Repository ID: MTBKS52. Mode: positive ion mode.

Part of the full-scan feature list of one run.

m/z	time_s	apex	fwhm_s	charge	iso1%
538.524	1025	8.8e1	2	-	-
548.509	1025	8.1e1	14	-	-
522.493	1025	7.3e1	18	-	-
413.272	1025	7.2e1	4	-	-
608.601	1025	1.3e2	37	-	-
604.573	1025	1.1e2	10	1	56
590.555	1025	1.1e2	116	-	-
648.628	1026	9.7e1	6	-	-
578.555	1026	1.2e2	75	-	-
596.602	1026	1.1e2	23	-	-
624.630	1026	8.6e1	11	-	-
660.629	1026	8.5e1	5	-	-
666.678	1026	7.1e1	16	-	-
607.587	1027	7.6e1	21	-	-
566.553	1027	1.2e2	34	1	45
610.617	1027	1.0e2	5	-	-
632.600	1027	9.3e1	10	-	-
534.489	1027	7.8e1	6	-	-
648.636	1028	1.0e2	11	-	-
550.525	1028	1.0e2	44	-	-
538.523	1028	9.1e1	15	-	-
265.959	1028	8.2e1	15	-	-
638.644	1028	7.8e1	10	-	-
646.615	1028	1.0e2	32	-	-
676.665	1028	7.6e1	14	-	-
421.325	1028	7.4e1	2	-	-
538.527	1029	9.5e1	5	-	-
650.644	1029	8.8e1	12	-	-
664.664	1029	8.7e1	4	-	-
652.642	1029	7.4e1	6	-	-
562.524	1029	9.1e1	27	-	-
602.554	1029	7.8e1	26	1	59
550.516	1030	1.0e2	6	-	-
554.558	1030	8.4e1	10	-	-
616.572	1030	7.6e1	4	-	-
592.572	1030	1.3e2	66	-	-
634.618	1030	1.3e2	5	1	42
576.540	1030	1.1e2	46	-	-
620.598	1031	1.3e2	30	-	-
624.622	1031	8.9e1	12	-	-
630.581	1031	8.3e1	7	-	-
652.649	1031	7.6e1	5	-	-
430.911	1032	1.2e2	10	-	-
636.629	1032	1.1e2	54	-	-
552.535	1032	1.1e2	13	-	-
564.539	1032	1.1e2	16	-	-
662.645	1032	9.4e1	23	-	-
678.669	1033	7.1e1	15	-	-
226.951	1033	2.0e2	6	-	-
622.617	1033	1.2e2	17	-	-
568.569	1034	1.1e2	30	-	-
610.608	1034	9.0e1	6	-	-
630.592	1034	7.9e1	16	-	-
648.627	1034	9.6e1	6	-	-
536.509	1034	8.8e1	20	-	-
638.632	1034	7.0e1	4	-	-
634.611	1035	1.1e2	2	-	-
652.664	1035	7.2e1	6	-	-
750.509	1035	1.1e2	4	-	-
616.563	1035	7.5e1	6	-	-
574.528	1035	7.0e1	5	-	-
708.503	1036	2.6e2	7	1	54
764.515	1036	2.3e2	7	-	-
742.486	1036	1.3e2	7	-	-
664.457	1036	1.3e2	4	-	-
554.553	1036	9.0e1	20	-	-
685.423	1036	1.0e3	7	1	47
694.486	1036	3.2e2	7	1	53
618.588	1036	9.4e1	3	-	-
701.404	1036	7.9e1	7	-	-
763.504	1037	2.9e2	7	-	-
632.597	1037	1.1e2	8	-	-
660.628	1037	7.9e1	6	-	-
574.521	1037	7.6e1	25	1	58
663.444	1037	2.2e2	6	1	55
616.570	1037	8.2e1	8	1	53
751.519	1037	7.1e1	7	-	-
590.560	1038	9.6e1	6	-	-
624.635	1038	9.3e1	7	-	-
618.579	1039	1.1e2	4	-	-
630.583	1039	8.3e1	6	-	-
634.617	1039	1.2e2	17	-	-
552.548	1039	9.5e1	4	-	-
540.539	1039	8.4e1	14	-	-
548.512	1039	7.8e1	8	-	-
421.325	1040	1.9e2	13	1	34
644.604	1040	8.8e1	13	-	-
662.656	1040	7.0e1	3	-	-
226.950	1041	1.9e2	39	-	-
582.581	1041	1.0e2	3	1	52
650.644	1041	9.8e1	3	-	-
362.923	1041	8.8e1	24	-	-
524.507	1041	8.3e1	14	-	-
618.584	1042	1.1e2	27	-	-
630.588	1042	8.7e1	16	-	-
638.641	1042	8.0e1	12	-	-
526.521	1042	7.2e1	31	1	37
265.962	1043	7.3e1	10	-	-
658.621	1043	7.2e1	6	-	-
632.604	1044	1.0e2	10	-	-
582.586	1044	9.9e1	7	-	-
588.538	1044	9.0e1	22	-	-
648.625	1044	9.8e1	5	-	-
674.644	1044	7.9e1	22	-	-
265.957	1044	7.9e1	7	-	-
616.576	1044	7.7e1	3	-	-
540.536	1045	7.5e1	8	-	-
596.605	1046	9.4e1	6	-	-
554.553	1046	9.0e1	23	-	-
676.669	1046	7.3e1	5	-	-
594.586	1047	1.3e2	46	-	-
580.579	1048	1.2e2	3	-	-
797.505	1048	5.9e3	3	1	47
771.454	1048	5.7e2	3	1	44
865.492	1048	5.2e2	3	1	51
792.549	1048	4.5e2	3	1	56
731.422	1048	3.7e2	3	-	-
691.395	1048	3.1e2	3	1	42
813.483	1048	1.6e2	3	1	46
580.569	1048	1.2e2	24	-	-
933.487	1048	7.8e1	3	1	59
904.499	1048	7.7e1	3	-	-
635.619	1048	7.4e1	16	-	-
753.393	1049	1.4e2	3	-	-
624.629	1049	8.2e1	21	-	-
833.444	1049	7.6e1	3	-	-
664.669	1049	7.1e1	6	-	-
608.600	1049	1.4e2	12	-	-
622.618	1049	1.1e2	15	-	-
604.570	1050	1.1e2	38	-	-
646.611	1050	9.4e1	30	-	-
606.586	1050	1.3e2	21	-	-
594.580	1051	1.3e2	5	-	-
538.524	1051	9.3e1	13	-	-
660.626	1051	8.4e1	18	-	-
550.524	1051	9.5e1	17	-	-
650.646	1051	9.2e1	13	-	-
562.527	1051	8.4e1	15	-	-
664.658	1051	7.9e1	24	1	48
616.569	1052	8.5e1	21	-	-
644.600	1052	8.2e1	22	-	-
648.634	1052	1.0e2	24	-	-
540.542	1052	7.9e1	12	-	-
552.540	1053	1.1e2	28	-	-
622.610	1053	1.1e2	6	-	-
632.595	1053	9.8e1	12	-	-
524.511	1053	7.2e1	8	-	-
593.571	1054	7.3e1	19	-	-
634.609	1056	9.8e1	3	-	-
226.949	1058	3.3e2	18	-	-
566.879	1058	1.6e2	9	-	-
634.866	1058	1.4e2	11	-	-
974.792	1058	7.7e1	6	-	-
702.850	1059	1.5e2	11	-	-
158.963	1059	1.5e2	18	-	-
498.895	1059	1.5e2	10	-	-
770.836	1059	1.4e2	10	-	-
362.922	1059	1.3e2	16	-	-
430.908	1059	2.5e2	12	-	-
838.823	1059	1.3e2	9	-	-
906.814	1059	1.0e2	6	-	-
974.809	1059	8.8e1	7	-	-
596.601	1060	9.1e1	7	-	-
652.665	1060	7.1e1	6	-	-
538.526	1060	7.5e1	3	-	-
648.634	1061	1.0e2	12	-	-
632.604	1061	9.9e1	12	1	54
630.580	1061	7.1e1	6	-	-
608.607	1061	1.2e2	13	-	-
566.550	1062	1.1e2	5	-	-
662.645	1062	8.9e1	25	-	-
550.530	1062	8.2e1	5	-	-
660.628	1062	8.1e1	4	-	-
265.959	1062	7.9e1	16	-	-
676.666	1062	7.5e1	10	-	-
610.616	1063	1.0e2	21	-	-
616.565	1064	7.9e1	5	-	-
590.551	1064	9.7e1	9	-	-
536.510	1064	8.3e1	26	-	-
650.644	1065	9.5e1	10	1	53
596.594	1065	8.1e1	5	-	-
658.608	1065	7.2e1	5	-	-
632.593	1065	9.7e1	5	-	-
636.637	1065	9.6e1	7	-	-
576.538	1065	9.1e1	15	-	-
574.524	1065	8.2e1	13	-	-
624.628	1065	8.1e1	3	1	55
607.588	1065	7.6e1	6	-	-
620.610	1066	1.1e2	4	-	-
596.604	1066	9.1e1	4	-	-
588.535	1066	8.9e1	13	-	-
538.525	1066	8.1e1	4	1	51
540.537	1066	8.0e1	5	-	-
548.514	1066	7.5e1	4	-	-
578.553	1067	1.3e2	4	-	-
566.558	1067	1.1e2	14	-	-
622.615	1067	1.1e2	5	-	-
554.554	1067	8.5e1	6	-	-
522.492	1067	7.1e1	4	-	-
103.955	1067	9.1e1	13	-	-
602.553	1067	7.9e1	28	-	-
674.638	1067	7.6e1	3	1	55
144.979	1068	3.3e2	14	-	-
146.978	1068	1.7e2	7	-	-
610.620	1068	9.2e1	4	-	-
486.816	1068	3.0e2	4	1	37
112.012	1069	5.1e2	2	-	-
184.981	1069	4.6e2	2	-	-
143.956	1069	4.3e2	2	-	-
139.984	1069	4.2e2	2	-	-
100.506	1069	3.1e2	2	-	-
449.783	1069	2.7e2	2	-	-
111.519	1069	1.8e2	2	-	-
112.516	1069	1.2e2	2	-	-
113.014	1069	1.1e2	2	-	-
100.011	1069	9.0e1	3	-	-
111.014	1069	7.0e2	3	-	-
151.950	1069	2.8e2	3	-	-
303.877	1069	2.6e2	4	-	-
102.030	1069	2.1e2	2	-	-
305.875	1069	1.5e2	3	-	-
223.986	1069	1.3e2	5	-	-
115.964	1069	1.3e2	3	-	-
190.977	1069	1.2e2	2	-	-
302.891	1069	9.9e1	3	-	-
182.964	1070	3.1e2	3	-	-
270.884	1070	1.5e2	4	-	-
186.954	1070	3.2e2	7	-	-
111.981	1070	1.2e2	3	-	-
128.950	1071	2.4e2	12	-	-
300.890	1071	8.3e1	3	-	-
241.881	1073	3.5e2	6	1	26
131.929	1073	1.5e2	3	-	-
199.974	1074	1.9e2	3	-	-
275.886	1074	1.7e2	3	-	-
258.880	1075	1.8e2	8	-	-
141.954	1075	5.7e2	48	1	11
158.957	1075	5.0e2	15	-	-
110.016	1075	2.3e2	15	-	-
154.986	1075	1.7e2	13	-	-
111.978	1075	1.1e2	4	-	-
303.882	1075	9.6e1	6	-	-
112.956	1075	7.8e1	15	-	-
182.978	1076	1.9e2	10	-	-
159.965	1076	8.1e1	21	-	-
147.967	1076	8.1e1	11	1	15
114.965	1077	7.8e1	24	-	-
130.964	1077	2.6e2	20	-	-
234.943	1078	1.4e2	11	-	-
193.918	1078	1.4e2	15	-	-
385.819	1078	7.4e1	9	-	-
334.869	1078	7.2e1	5	-	-
334.864	1079	7.9e1	8	-	-
113.959	1082	6.2e2	29	-	-
414.739	1083	7.0e1	13	-	-
111.971	1084	7.8e1	4	-	-
142.959	1086	7.4e1	4	-	-
246.860	1087	9.8e1	9	-	-
258.883	1089	1.0e2	6	-	-
130.966	1106	7.9e1	20	-	-
